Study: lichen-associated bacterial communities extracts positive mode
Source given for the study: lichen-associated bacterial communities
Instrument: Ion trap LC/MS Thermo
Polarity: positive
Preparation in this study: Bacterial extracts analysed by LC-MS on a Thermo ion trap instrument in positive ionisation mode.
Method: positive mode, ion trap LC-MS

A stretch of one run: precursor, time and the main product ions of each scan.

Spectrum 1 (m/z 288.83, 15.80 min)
MZ: 116.69,123.99,125.21,186.82,205.01,214.38,215.12,216.05,229.00,242.95,245.24,246.03,256.05,256.96,257.81,260.22,264.62,269.80,271.23,272.00,279.51,289.14
RA: 0.23,0.30,0.25,0.30,0.26,0.17,0.35,0.27,0.26,0.29,0.18,0.30,0.28,0.40,0.21,0.59,0.45,1.00,0.35,0.24,0.19,0.41

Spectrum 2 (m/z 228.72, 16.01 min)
MZ: 70.00,109.92,110.91,128.28,128.93,145.33,146.75,164.92,186.90,191.95,192.93,199.03,200.15,201.08,202.13,204.48,209.82,210.44,211.05,211.84,217.62,228.34
RA: 0.11,0.07,0.04,0.07,0.28,0.04,0.42,0.06,0.06,0.04,0.05,0.04,0.09,0.08,0.04,0.04,0.18,0.08,1.00,0.10,0.11,0.14

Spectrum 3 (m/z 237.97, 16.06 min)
MZ: 125.18,151.94,153.00,163.01,177.18,178.01,179.03,180.74,187.08,190.95,205.97,206.62,209.01,209.96,212.57,213.72,218.95,220.14,227.47,229.57,232.71,238.03
RA: 0.36,0.21,0.48,0.16,0.24,0.78,0.91,0.15,0.18,0.37,0.39,0.28,1.00,0.52,0.45,0.21,0.81,0.46,0.17,0.16,0.49,0.48

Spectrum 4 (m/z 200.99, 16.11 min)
MZ: 100.92,110.87,126.20,127.84,128.86,146.79,153.19,157.93,170.57,172.89,176.63,182.12,182.96
RA: 0.05,0.15,0.02,0.09,1.00,0.16,0.07,0.02,0.03,0.09,0.02,0.05,0.33

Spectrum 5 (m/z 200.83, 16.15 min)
MZ: 82.70,100.76,110.79,126.65,128.01,128.82,134.63,146.74,152.92,154.58,171.04,172.98,176.45,182.12,182.91
RA: 0.02,0.04,0.23,0.04,0.04,1.00,0.02,0.28,0.05,0.02,0.02,0.07,0.04,0.04,0.52

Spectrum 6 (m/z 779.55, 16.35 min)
MZ: 464.76,532.95,580.13,581.14,586.92,601.10,629.43,641.92,661.26,701.83,715.88,717.65,719.67,724.25,727.95,734.96,738.24,740.09,746.93,750.51,761.20,771.10
RA: 0.24,1.00,0.49,0.28,0.30,0.23,0.32,0.24,0.44,0.58,0.25,0.81,0.29,0.29,0.33,0.29,0.33,0.46,0.57,0.51,0.55,0.23

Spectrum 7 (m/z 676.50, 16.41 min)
MZ: 277.84,294.93,297.06,306.95,335.00,359.99,360.89,362.84,378.96,379.95,390.96,394.88,429.03,461.20,462.70,489.95,584.39,593.02,601.30,631.06,649.35,658.17
RA: 0.39,0.52,0.37,0.48,0.38,0.38,0.50,0.41,0.94,0.50,0.55,0.42,0.48,0.41,0.41,0.43,0.35,1.00,0.34,0.37,0.52,0.63

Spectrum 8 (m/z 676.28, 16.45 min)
MZ: 294.91,310.87,311.73,336.09,360.20,360.90,362.26,376.77,378.00,378.95,406.11,444.96,446.14,447.94,459.19,584.68,590.07,593.14,621.24,628.06,631.18,649.20
RA: 0.38,0.29,0.25,0.36,0.58,0.34,0.28,0.60,0.57,1.00,0.28,0.39,0.51,0.55,0.50,0.25,0.29,0.59,0.29,0.38,0.27,0.64

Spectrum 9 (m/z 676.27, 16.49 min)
MZ: 292.09,294.21,294.97,296.88,304.04,311.85,333.31,336.06,346.15,366.58,378.99,387.97,392.13,433.30,475.23,476.24,477.13,495.26,503.35,593.15,621.08,658.16
RA: 0.32,0.28,0.27,0.46,0.42,0.66,0.40,0.29,0.27,0.26,1.00,0.31,0.28,0.47,0.54,0.55,0.34,0.27,0.30,0.33,0.58,0.49

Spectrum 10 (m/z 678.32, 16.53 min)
MZ: 277.55,284.91,311.76,316.59,320.70,324.37,328.85,362.46,363.90,376.93,378.12,378.95,403.87,412.79,446.06,462.12,463.08,476.05,529.09,533.59,594.17,622.31
RA: 0.61,0.35,0.42,0.37,0.34,0.37,0.40,1.00,0.40,0.40,0.67,0.61,0.53,0.33,0.45,0.32,0.39,0.39,0.48,0.48,0.34,0.43

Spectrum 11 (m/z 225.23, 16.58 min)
MZ: 70.60,79.23,83.96,92.58,93.52,105.07,111.73,113.07,121.12,152.93,164.88,165.99,179.02,181.08,184.91,190.61,197.02,199.04,206.85,207.94,213.83,225.07
RA: 0.10,0.10,0.08,0.15,0.07,0.07,0.07,0.07,0.19,0.07,1.00,0.07,0.13,0.26,0.09,0.08,0.55,0.10,0.83,0.07,0.09,0.33

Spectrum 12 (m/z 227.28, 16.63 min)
MZ: 85.92,96.14,100.12,113.00,114.09,128.86,152.91,162.92,179.29,180.97,194.89,198.10,199.03,201.93,208.19,209.04,210.13,226.92
RA: 0.02,0.03,0.08,0.02,0.03,0.04,0.02,0.05,0.04,0.06,0.05,0.04,0.04,0.03,0.07,1.00,0.07,0.07
